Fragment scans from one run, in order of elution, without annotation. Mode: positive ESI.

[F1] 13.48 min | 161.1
| m/z | rel. int. |
|---|---|
| 51.0 | 477 |
| 51.0 | 159 |
| 55.9 | 999 |
| 77.0 | 391 |
| 78.0 | 787 |
| 93.0 | 644 |

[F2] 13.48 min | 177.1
| m/z | rel. int. |
|---|---|
| 65.0 | 792 |
| 71.9 | 208 |
| 72.9 | 699 |
| 94.9 | 797 |
| 149.0 | 999 |

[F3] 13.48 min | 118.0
| m/z | rel. int. |
|---|---|
| 55.9 | 83 |
| 57.9 | 84 |
| 58.0 | 999 |
| 59.0 | 170 |
| 59.9 | 685 |
| 72.9 | 189 |
| 76.9 | 437 |

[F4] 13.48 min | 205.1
| m/z | rel. int. |
|---|---|
| 149.0 | 999 |
| 177.0 | 594 |
| 205.0 | 639 |

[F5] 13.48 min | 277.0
| m/z | rel. int. |
|---|---|
| 152.0 | 247 |
| 277.0 | 333 |
| 277.0 | 444 |
| 277.0 | 999 |
| 277.0 | 222 |

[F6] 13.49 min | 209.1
| m/z | rel. int. |
|---|---|
| 59.9 | 644 |
| 65.0 | 671 |
| 77.0 | 730 |
| 79.0 | 247 |
| 81.0 | 500 |
| 81.0 | 999 |
| 103.0 | 563 |
| 132.8 | 959 |

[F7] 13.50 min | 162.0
| m/z | rel. int. |
|---|---|
| 57.9 | 999 |
| 58.9 | 101 |

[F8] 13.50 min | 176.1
| m/z | rel. int. |
|---|---|
| 72.9 | 119 |
| 146.0 | 112 |
| 160.0 | 999 |

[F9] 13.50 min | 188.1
| m/z | rel. int. |
|---|---|
| 65.0 | 145 |
| 93.0 | 999 |
| 101.9 | 182 |
| 102.9 | 183 |
| 106.0 | 185 |
| 188.0 | 926 |

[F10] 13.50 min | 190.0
| m/z | rel. int. |
|---|---|
| 144.0 | 999 |
| 190.0 | 328 |

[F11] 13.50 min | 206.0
| m/z | rel. int. |
|---|---|
| 56.9 | 999 |

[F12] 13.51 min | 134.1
| m/z | rel. int. |
|---|---|
| 57.9 | 189 |
| 57.9 | 519 |
| 64.9 | 999 |
| 74.9 | 322 |
| 77.0 | 327 |

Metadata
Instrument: ABI Sciex 5600 TripleTOF
Study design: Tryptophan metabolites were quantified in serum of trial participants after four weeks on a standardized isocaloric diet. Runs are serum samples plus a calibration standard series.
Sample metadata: method: reversed phase C18 UPLC, ABI Sciex 5600 TripleTOF; material: tryptophan metabolite calibration standards; run type: standard; diluted factor: 1; chromatography: Reversed phase; ACQUITY UPLC BEH C18 (100 x 2.1mm,1.7um)
Dataset: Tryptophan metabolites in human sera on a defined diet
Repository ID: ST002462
